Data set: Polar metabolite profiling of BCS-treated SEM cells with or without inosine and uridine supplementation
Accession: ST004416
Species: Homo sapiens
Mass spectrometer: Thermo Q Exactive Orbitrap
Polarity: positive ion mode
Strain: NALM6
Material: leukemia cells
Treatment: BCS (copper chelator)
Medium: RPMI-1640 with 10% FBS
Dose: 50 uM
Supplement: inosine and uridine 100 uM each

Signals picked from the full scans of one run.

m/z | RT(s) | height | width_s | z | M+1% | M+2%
173.044 | 602 | 1.0e5 | 10 | - | - | -
241.032 | 602 | 1.0e5 | 12 | - | - | -
139.039 | 602 | 9.6e4 | 5 | - | - | -
414.059 | 602 | 8.8e4 | 17 | - | - | -
396.094 | 602 | 8.7e4 | 12 | - | - | -
189.039 | 602 | 8.1e4 | 7 | - | - | -
157.013 | 602 | 7.6e4 | 7 | - | - | -
350.071 | 603 | 5.7e5 | 59 | 1 | 17 | -
334.076 | 603 | 4.8e5 | 13 | - | - | -
734.061 | 603 | 3.0e5 | 13 | - | - | -
349.087 | 603 | 2.0e5 | 17 | - | - | -
458.022 | 603 | 1.6e5 | 9 | - | - | -
225.039 | 603 | 1.2e5 | 16 | - | - | -
379.086 | 603 | 1.0e5 | 24 | - | - | -
361.076 | 603 | 1.0e5 | 12 | - | - | -
172.141 | 603 | 8.8e4 | 14 | - | - | -
350.326 | 603 | 7.8e4 | 10 | - | - | -
441.066 | 604 | 3.1e5 | 49 | - | - | -
279.071 | 604 | 2.6e5 | 31 | - | - | -
367.098 | 604 | 2.3e5 | 51 | - | - | -
295.065 | 604 | 2.2e5 | 14 | - | - | -
137.023 | 604 | 8.6e4 | 8 | - | - | -
85.028 | 604 | 6.6e4 | 9 | - | - | -
303.047 | 606 | 1.0e6 | 19 | - | - | -
422.035 | 606 | 9.8e5 | 19 | - | - | -
335.058 | 606 | 3.4e5 | 15 | - | - | -
330.102 | 606 | 2.3e5 | 15 | - | - | -
484.129 | 606 | 1.7e5 | 43 | - | - | -
191.019 | 606 | 1.6e5 | 17 | - | - | -
230.175 | 606 | 9.3e4 | 108 | - | - | -
141.066 | 606 | 7.8e4 | 23 | - | - | -
305.069 | 606 | 6.9e4 | 12 | - | - | -
363.091 | 607 | 4.5e5 | 38 | - | - | -
463.097 | 607 | 2.5e5 | 13 | - | - | -
286.076 | 607 | 1.6e5 | 17 | - | - | -
426.991 | 607 | 1.2e5 | 23 | - | - | -
113.023 | 607 | 1.0e5 | 16 | - | - | -
114.066 | 607 | 9.8e4 | 8 | - | - | -
381.102 | 607 | 9.1e4 | 52 | - | - | -
155.010 | 607 | 9.1e4 | 57 | - | - | -
188.128 | 607 | 8.9e4 | 34 | - | - | -
305.268 | 607 | 7.4e4 | 13 | - | - | -
214.091 | 608 | 5.6e5 | 187 | - | - | -
258.060 | 608 | 2.3e5 | 24 | - | - | -
155.034 | 608 | 1.2e5 | 27 | - | - | -
241.067 | 608 | 9.9e4 | 10 | - | - | -
532.974 | 608 | 9.0e4 | 15 | - | - | -
303.082 | 609 | 5.1e5 | 19 | - | - | -
366.085 | 609 | 2.8e5 | 34 | - | - | -
333.093 | 609 | 2.5e5 | 12 | - | - | -
746.097 | 609 | 2.2e5 | 17 | - | - | -
242.066 | 609 | 1.8e5 | 94 | - | - | -
165.051 | 609 | 1.4e5 | 21 | - | - | -
345.081 | 609 | 1.2e5 | 26 | - | - | -
314.146 | 609 | 8.8e4 | 87 | - | - | -
81.998 | 609 | 8.5e4 | 9 | - | - | -
283.175 | 609 | 8.4e4 | 129 | - | - | -
215.066 | 609 | 7.2e4 | 9 | - | - | -
627.948 | 610 | 3.8e5 | 17 | 1 | 24 | -
337.171 | 610 | 3.0e5 | 20 | - | - | -
176.038 | 610 | 2.6e5 | 13 | - | - | -
759.974 | 610 | 2.0e5 | 22 | 1 | 46 | -
200.040 | 610 | 1.6e5 | 20 | - | - | -
423.039 | 610 | 1.1e5 | 15 | - | - | -
525.030 | 610 | 9.2e4 | 10 | - | - | -
708.487 | 610 | 8.4e4 | 125 | - | - | -
506.257 | 610 | 7.0e4 | 13 | - | - | -
419.113 | 610 | 6.6e4 | 7 | - | - | -
546.999 | 611 | 2.2e5 | 12 | - | - | -
164.128 | 611 | 1.3e5 | 49 | - | - | -
231.050 | 611 | 1.3e5 | 24 | - | - | -
364.065 | 613 | 8.1e5 | 15 | - | - | -
152.056 | 613 | 2.0e5 | 17 | - | - | -
551.952 | 613 | 1.6e5 | 24 | - | - | -
274.014 | 613 | 9.3e4 | 7 | - | - | -
178.950 | 613 | 9.0e4 | 8 | - | - | -
384.295 | 613 | 7.3e4 | 6 | - | - | -
214.099 | 614 | 9.6e4 | 94 | - | - | -
182.081 | 614 | 8.9e4 | 54 | - | - | -
149.060 | 614 | 8.7e4 | 13 | - | - | -
563.922 | 614 | 8.6e4 | 12 | - | - | -
502.243 | 614 | 6.8e4 | 10 | - | - | -
892.288 | 615 | 9.2e4 | 7 | - | - | -
420.319 | 615 | 8.8e4 | 231 | - | - | -
178.071 | 615 | 8.7e4 | 59 | - | - | -
404.060 | 615 | 8.3e4 | 16 | - | - | -
564.921 | 615 | 7.0e4 | 9 | - | - | -
589.009 | 616 | 1.3e5 | 19 | - | - | -
295.113 | 616 | 9.9e4 | 13 | - | - | -
335.071 | 616 | 9.6e4 | 12 | - | - | -
200.184 | 616 | 7.4e4 | 9 | - | - | -
175.148 | 616 | 7.2e4 | 21 | - | - | -
228.123 | 616 | 6.9e4 | 10 | - | - | -
183.102 | 616 | 6.9e4 | 13 | - | - | -
102.128 | 617 | 6.1e5 | 153 | - | - | -
280.066 | 617 | 1.7e5 | 22 | - | - | -
195.977 | 617 | 1.2e5 | 14 | - | - | -
212.085 | 617 | 8.7e4 | 149 | - | - | -
293.050 | 617 | 8.6e4 | 10 | - | - | -
403.118 | 617 | 8.1e4 | 26 | - | - | -
168.065 | 617 | 7.2e4 | 51 | - | - | -
265.103 | 617 | 6.8e4 | 9 | - | - | -
160.097 | 617 | 6.1e4 | 13 | - | - | -
381.082 | 618 | 5.1e5 | 24 | - | - | -
310.076 | 618 | 1.2e5 | 71 | - | - | -
567.969 | 618 | 1.1e5 | 24 | - | - | -
188.128 | 618 | 9.5e4 | 138 | - | - | -
545.959 | 618 | 7.3e4 | 19 | - | - | -
348.070 | 619 | 5.0e5 | 31 | - | - | -
243.026 | 619 | 2.0e5 | 14 | - | - | -
333.057 | 619 | 1.6e5 | 15 | - | - | -
161.165 | 619 | 8.0e4 | 67 | - | - | -
199.033 | 621 | 4.5e5 | 14 | - | - | -
319.113 | 621 | 3.7e5 | 17 | - | - | -
159.040 | 621 | 2.6e5 | 13 | - | - | -
225.016 | 621 | 2.1e5 | 15 | - | - | -
278.063 | 621 | 9.7e4 | 12 | - | - | -
870.307 | 621 | 8.6e4 | 17 | - | - | -
127.039 | 622 | 2.9e5 | 14 | - | - | -
261.037 | 622 | 2.1e5 | 16 | - | - | -
207.005 | 622 | 1.7e5 | 10 | - | - | -
422.337 | 622 | 1.0e5 | 114 | - | - | -
123.092 | 623 | 8.2e4 | 151 | - | - | -
271.044 | 623 | 7.2e4 | 16 | - | - | -
416.001 | 623 | 7.0e4 | 13 | - | - | -
310.310 | 623 | 6.8e4 | 65 | - | - | -
344.227 | 623 | 6.4e4 | 14 | - | - | -
548.504 | 623 | 6.3e4 | 18 | - | - | -
391.044 | 624 | 4.3e5 | 17 | - | - | -
283.018 | 624 | 2.6e5 | 13 | - | - | -
205.082 | 624 | 1.3e5 | 14 | - | - | -
398.073 | 624 | 1.1e5 | 27 | - | - | -
322.295 | 624 | 6.9e4 | 18 | - | - | -
202.035 | 625 | 3.1e5 | 16 | - | - | -
243.074 | 625 | 2.7e5 | 33 | - | - | -
247.056 | 625 | 2.2e5 | 15 | - | - | -
387.033 | 625 | 1.9e5 | 22 | - | - | -
375.114 | 625 | 1.1e5 | 14 | - | - | -
154.086 | 625 | 7.4e4 | 10 | - | - | -
368.315 | 625 | 6.9e4 | 7 | - | - | -
149.060 | 625 | 6.9e4 | 12 | - | - | -
88.112 | 626 | 2.2e5 | 108 | - | - | -
390.063 | 626 | 9.5e4 | 33 | - | - | -
333.085 | 626 | 8.9e4 | 32 | - | - | -
308.089 | 626 | 7.4e4 | 11 | - | - | -
400.305 | 626 | 7.4e4 | 144 | - | - | -
141.066 | 626 | 6.4e4 | 16 | - | - | -
360.113 | 628 | 9.1e5 | 14 | 1 | 12 | -
365.069 | 628 | 8.7e5 | 18 | - | - | -
305.097 | 628 | 3.2e5 | 16 | - | - | -
172.060 | 628 | 2.0e5 | 19 | - | - | -
233.015 | 628 | 9.6e4 | 51 | - | - | -
463.071 | 628 | 9.2e4 | 20 | - | - | -
361.037 | 628 | 7.4e4 | 14 | - | - | -
229.045 | 628 | 7.3e4 | 13 | - | - | -
114.066 | 628 | 6.9e4 | 193 | - | - | -
268.103 | 628 | 6.8e4 | 42 | - | - | -
306.082 | 628 | 6.0e4 | 6 | - | - | -
87.055 | 628 | 5.8e4 | 8 | - | - | -
307.065 | 629 | 6.1e5 | 18 | 1 | 14 | -
381.042 | 629 | 2.4e5 | 15 | - | - | -
443.066 | 629 | 1.6e5 | 49 | - | - | -
280.162 | 629 | 1.0e5 | 147 | - | - | -
129.102 | 629 | 9.1e4 | 71 | - | - | -
526.431 | 629 | 8.7e4 | 167 | - | - | -
485.053 | 629 | 7.3e4 | 9 | - | - | -
435.219 | 629 | 6.8e4 | 11 | - | - | -
228.232 | 629 | 6.3e4 | 14 | - | - | -
327.079 | 630 | 1.7e5 | 18 | - | - | -
320.108 | 630 | 9.7e4 | 14 | - | - | -
502.244 | 630 | 7.1e4 | 18 | - | - | -
135.102 | 630 | 6.0e4 | 30 | - | - | -
243.645 | 631 | 1.2e5 | 19 | - | - | -
81.045 | 631 | 8.8e4 | 110 | - | - | -
408.006 | 631 | 6.3e4 | 7 | - | - | -
463.089 | 631 | 6.2e4 | 12 | - | - | -
165.051 | 632 | 6.6e4 | 12 | - | - | -
140.995 | 633 | 1.6e5 | 20 | - | - | -
329.047 | 633 | 8.8e4 | 32 | - | - | -
167.074 | 633 | 7.3e4 | 13 | - | - | -
358.367 | 633 | 7.1e4 | 32 | - | - | -
542.116 | 633 | 6.8e4 | 21 | - | - | -
163.071 | 633 | 6.4e4 | 19 | - | - | -
458.307 | 633 | 6.1e4 | 16 | - | - | -
280.100 | 633 | 6.0e4 | 11 | - | - | -
246.985 | 635 | 8.1e5 | 56 | - | - | -
470.114 | 635 | 2.2e5 | 18 | - | - | -
475.069 | 635 | 1.6e5 | 19 | - | - | -
448.022 | 635 | 9.0e4 | 23 | - | - | -
195.003 | 635 | 8.9e4 | 40 | - | - | -
72.081 | 635 | 5.7e4 | 9 | - | - | -
484.276 | 636 | 3.4e5 | 18 | 1 | 20 | -
208.982 | 636 | 1.8e5 | 20 | - | - | -
299.087 | 636 | 1.5e5 | 19 | - | - | -
461.996 | 636 | 9.6e4 | 28 | - | - | -
469.000 | 636 | 7.5e4 | 14 | - | - | -
134.118 | 636 | 7.2e4 | 34 | - | - | -
184.140 | 636 | 6.4e4 | 8 | - | - | -
143.045 | 636 | 6.2e4 | 9 | - | - | -
290.145 | 637 | 4.2e5 | 16 | - | - | -
265.055 | 637 | 9.8e4 | 25 | - | - | -
288.071 | 637 | 7.8e4 | 21 | - | - | -
187.000 | 638 | 3.4e5 | 20 | - | - | -
376.134 | 638 | 2.1e5 | 13 | - | - | -
451.119 | 638 | 1.0e5 | 27 | - | - | -
172.116 | 638 | 7.3e4 | 22 | - | - | -
268.967 | 638 | 7.3e4 | 26 | - | - | -
442.099 | 638 | 6.5e4 | 7 | - | - | -
247.088 | 638 | 5.8e4 | 12 | - | - | -
447.018 | 639 | 5.6e5 | 30 | - | - | -
404.025 | 639 | 3.3e5 | 19 | - | - | -
330.029 | 639 | 2.6e5 | 32 | - | - | -
248.983 | 639 | 7.4e4 | 25 | - | - | -
124.039 | 639 | 7.2e4 | 15 | - | - | -
181.008 | 641 | 4.6e5 | 34 | - | - | -
446.022 | 641 | 1.6e5 | 27 | - | - | -
262.139 | 641 | 9.8e4 | 13 | - | - | -
354.083 | 641 | 9.7e4 | 21 | - | - | -
299.037 | 641 | 8.3e4 | 19 | - | - | -
112.087 | 641 | 7.0e4 | 13 | - | - | -
183.102 | 641 | 6.7e4 | 102 | - | - | -
570.457 | 641 | 6.5e4 | 11 | - | - | -
118.065 | 641 | 5.8e4 | 12 | - | - | -
329.061 | 641 | 5.8e4 | 14 | - | - | -
462.992 | 642 | 3.4e5 | 28 | - | - | -
404.103 | 642 | 9.7e4 | 12 | - | - | -
158.045 | 642 | 8.1e4 | 82 | - | - | -
113.023 | 642 | 7.7e4 | 20 | - | - | -
249.071 | 643 | 1.7e5 | 30 | - | - | -
428.384 | 643 | 1.2e5 | 283 | - | - | -
409.058 | 643 | 9.8e4 | 13 | - | - | -
247.988 | 643 | 7.1e4 | 26 | - | - | -
537.192 | 643 | 6.4e4 | 13 | - | - | -
212.105 | 643 | 6.1e4 | 23 | - | - | -
323.060 | 643 | 5.4e4 | 9 | - | - | -
482.997 | 644 | 1.5e5 | 30 | - | - | -
560.126 | 644 | 8.0e4 | 22 | - | - | -
189.196 | 644 | 7.4e4 | 55 | - | - | -
408.006 | 644 | 7.4e4 | 7 | - | - | -
204.050 | 644 | 6.4e4 | 23 | - | - | -
160.097 | 644 | 6.3e4 | 75 | - | - | -
415.028 | 644 | 6.1e4 | 21 | - | - | -
823.762 | 645 | 9.2e4 | 6 | - | - | -
447.074 | 645 | 7.9e4 | 21 | - | - | -
397.164 | 645 | 5.9e4 | 22 | - | - | -
333.043 | 646 | 3.4e5 | 44 | - | - | -
313.064 | 646 | 2.2e5 | 13 | - | - | -
291.082 | 646 | 2.1e5 | 15 | - | - | -
334.984 | 646 | 1.2e5 | 26 | - | - | -
445.110 | 646 | 8.4e4 | 25 | - | - | -
823.594 | 646 | 7.1e4 | 16 | - | - | -
349.016 | 646 | 6.2e4 | 13 | - | - | -
681.481 | 646 | 5.6e4 | 8 | - | - | -
340.080 | 648 | 6.0e5 | 13 | 1 | 10 | -
706.081 | 648 | 3.0e5 | 51 | - | - | -
705.795 | 648 | 1.2e5 | 38 | - | - | -
189.051 | 648 | 8.5e4 | 55 | - | - | -
106.086 | 648 | 7.8e4 | 95 | - | - | -
454.119 | 648 | 5.5e4 | 11 | - | - | -
238.038 | 649 | 9.6e5 | 14 | 1 | 7 | -
328.087 | 649 | 2.3e5 | 22 | - | - | -
617.696 | 649 | 2.1e5 | 26 | - | - | -
438.220 | 649 | 6.6e4 | 65 | - | - | -
618.198 | 650 | 4.2e5 | 47 | - | - | -
705.938 | 650 | 2.0e5 | 49 | - | - | -
230.027 | 650 | 1.8e5 | 35 | - | - | -
214.032 | 650 | 1.0e5 | 47 | - | - | -
432.055 | 650 | 8.9e4 | 22 | - | - | -
740.010 | 650 | 8.1e4 | 11 | - | - | -
142.050 | 650 | 5.6e4 | 25 | - | - | -
568.094 | 650 | 5.2e4 | 8 | - | - | -
746.097 | 651 | 2.6e5 | 32 | 1 | 28 | -
319.076 | 651 | 2.0e5 | 14 | - | - | -
427.100 | 651 | 1.6e5 | 31 | - | - | -
444.079 | 651 | 1.5e5 | 11 | - | - | -
449.034 | 651 | 1.0e5 | 11 | - | - | -
392.062 | 651 | 9.4e4 | 26 | - | - | -
158.081 | 651 | 9.0e4 | 107 | - | - | -
598.000 | 651 | 8.5e4 | 11 | - | - | -
143.040 | 651 | 6.9e4 | 14 | - | - | -
426.124 | 651 | 6.8e4 | 11 | - | - | -
383.092 | 651 | 6.3e4 | 20 | - | - | -
144.029 | 651 | 6.1e4 | 24 | - | - | -
364.098 | 652 | 7.2e5 | 13 | - | - | -
291.032 | 652 | 2.8e5 | 14 | - | - | -
450.066 | 652 | 1.1e5 | 27 | - | - | -
870.306 | 652 | 8.1e4 | 18 | - | - | -
247.088 | 652 | 6.7e4 | 7 | - | - | -
255.008 | 652 | 6.1e4 | 13 | - | - | -
246.061 | 652 | 6.1e4 | 20 | - | - | -
269.211 | 652 | 5.9e4 | 16 | - | - | -
706.225 | 653 | 3.5e5 | 51 | - | - | -
477.084 | 653 | 2.4e5 | 30 | - | - | -
303.032 | 653 | 2.4e5 | 15 | - | - | -
706.510 | 653 | 1.5e5 | 45 | - | - | -
211.019 | 653 | 8.9e4 | 18 | - | - | -
165.051 | 653 | 6.5e4 | 15 | - | - | -
173.056 | 653 | 5.6e4 | 11 | - | - | -
228.232 | 653 | 5.0e4 | 12 | - | - | -
338.071 | 655 | 2.7e5 | 19 | - | - | -
233.026 | 655 | 2.2e5 | 15 | - | - | -
174.998 | 655 | 1.3e5 | 19 | - | - | -
823.427 | 655 | 7.7e4 | 7 | - | - | -
220.092 | 655 | 6.2e4 | 7 | - | - | -
153.091 | 655 | 5.9e4 | 33 | - | - | -
351.053 | 655 | 5.3e4 | 7 | - | - | -
337.000 | 655 | 5.3e4 | 6 | - | - | -
172.116 | 655 | 5.3e4 | 15 | - | - | -
229.045 | 656 | 1.7e5 | 16 | - | - | -
345.042 | 656 | 9.7e4 | 43 | - | - | -
247.045 | 656 | 7.5e4 | 16 | - | - | -
269.037 | 656 | 7.2e4 | 12 | - | - | -
359.058 | 656 | 7.1e4 | 39 | - | - | -
758.567 | 656 | 6.7e4 | 15 | - | - | -
416.000 | 656 | 5.9e4 | 18 | - | - | -
307.077 | 657 | 5.9e5 | 14 | 1 | 10 | -
147.029 | 657 | 9.7e4 | 59 | - | - | -
320.108 | 657 | 6.8e4 | 16 | - | - | -
193.008 | 657 | 5.8e4 | 7 | - | - | -
190.035 | 658 | 6.0e5 | 52 | - | - | -
225.072 | 658 | 5.3e5 | 43 | - | - | -
618.072 | 658 | 4.8e5 | 71 | - | - | -
208.045 | 659 | 4.7e5 | 61 | - | - | -
118.079 | 659 | 4.1e5 | 60 | - | - | -
706.367 | 659 | 2.7e5 | 13 | - | - | -
156.991 | 659 | 1.9e5 | 16 | - | - | -
388.048 | 659 | 1.8e5 | 18 | - | - | -
236.124 | 659 | 1.0e5 | 16 | - | - | -
158.986 | 659 | 8.0e4 | 12 | - | - | -
162.040 | 659 | 6.5e4 | 32 | - | - | -
278.106 | 659 | 6.4e4 | 9 | - | - | -
158.118 | 659 | 5.5e4 | 18 | - | - | -
164.067 | 660 | 4.1e5 | 21 | - | - | -
619.165 | 660 | 2.2e5 | 14 | - | - | -
231.061 | 660 | 1.6e5 | 56 | - | - | -
228.975 | 660 | 1.6e5 | 13 | - | - | -
507.098 | 660 | 1.2e5 | 21 | - | - | -
270.001 | 660 | 1.0e5 | 9 | - | - | -
157.988 | 660 | 9.4e4 | 13 | - | - | -
125.038 | 660 | 9.0e4 | 21 | - | - | -
246.001 | 660 | 8.8e4 | 35 | - | - | -
157.074 | 660 | 8.2e4 | 48 | - | - | -
124.040 | 660 | 7.7e4 | 28 | - | - | -
315.174 | 660 | 7.6e4 | 166 | - | - | -
301.991 | 660 | 7.5e4 | 12 | - | - | -
164.091 | 660 | 7.1e4 | 45 | - | - | -
230.971 | 660 | 6.7e4 | 7 | - | - | -
130.123 | 660 | 6.7e4 | 48 | - | - | -
280.100 | 660 | 6.5e4 | 8 | - | - | -
152.034 | 660 | 6.0e4 | 25 | - | - | -
340.348 | 660 | 5.8e4 | 22 | - | - | -
112.087 | 660 | 5.8e4 | 16 | - | - | -
123.040 | 662 | 6.3e5 | 21 | - | - | -
195.025 | 662 | 4.8e5 | 13 | - | - | -
590.089 | 662 | 2.6e5 | 13 | - | - | -
236.051 | 662 | 1.3e5 | 14 | - | - | -
82.014 | 662 | 1.2e5 | 18 | - | - | -
310.086 | 662 | 1.1e5 | 12 | - | - | -
286.055 | 662 | 7.7e4 | 42 | - | - | -
135.102 | 662 | 5.1e4 | 13 | - | - | -
163.079 | 662 | 4.7e4 | 8 | - | - | -
166.065 | 663 | 7.9e4 | 11 | - | - | -
115.964 | 663 | 6.8e4 | 9 | - | - | -
197.023 | 663 | 5.8e4 | 11 | - | - | -
159.157 | 663 | 5.7e4 | 25 | - | - | -
617.947 | 664 | 6.2e5 | 44 | - | - | -
277.103 | 664 | 5.2e5 | 14 | - | - | -
175.144 | 664 | 4.3e5 | 20 | - | - | -
617.822 | 664 | 4.1e5 | 59 | 2 | 67 | -
110.071 | 664 | 3.8e5 | 63 | - | - | -
259.092 | 664 | 1.8e5 | 14 | - | - | -
348.055 | 664 | 1.4e5 | 21 | - | - | -
172.024 | 664 | 1.3e5 | 39 | - | - | -
613.158 | 664 | 1.2e5 | 14 | - | - | -
823.762 | 664 | 1.1e5 | 9 | - | - | -
477.368 | 664 | 7.9e4 | 219 | - | - | -
242.066 | 664 | 6.7e4 | 21 | - | - | -
154.086 | 664 | 6.5e4 | 80 | - | - | -
258.061 | 664 | 6.5e4 | 16 | - | - | -
435.219 | 664 | 6.2e4 | 154 | - | - | -
166.050 | 664 | 6.1e4 | 16 | - | - | -
139.018 | 664 | 6.1e4 | 7 | - | - | -
746.604 | 664 | 5.7e4 | 16 | - | - | -
227.212 | 664 | 5.7e4 | 13 | - | - | -
396.198 | 664 | 5.6e4 | 15 | - | - | -
270.058 | 665 | 8.7e5 | 12 | 1 | 10 | -
230.066 | 665 | 7.1e5 | 13 | 1 | 8 | -
138.055 | 665 | 2.6e5 | 16 | - | - | -
340.087 | 665 | 1.3e5 | 27 | - | - | -
306.129 | 665 | 1.0e5 | 14 | - | - | -
454.096 | 665 | 9.6e4 | 11 | - | - | -
101.023 | 665 | 4.8e4 | 6 | - | - | -
286.032 | 666 | 1.8e5 | 11 | - | - | -
618.448 | 666 | 1.7e5 | 21 | - | - | -
117.113 | 666 | 8.4e4 | 18 | - | - | -
350.326 | 666 | 8.0e4 | 141 | - | - | -
143.045 | 666 | 5.6e4 | 14 | - | - | -
278.087 | 668 | 7.7e5 | 14 | 1 | 11 | -
212.055 | 668 | 1.6e5 | 14 | - | - | -
300.069 | 668 | 1.3e5 | 13 | - | - | -
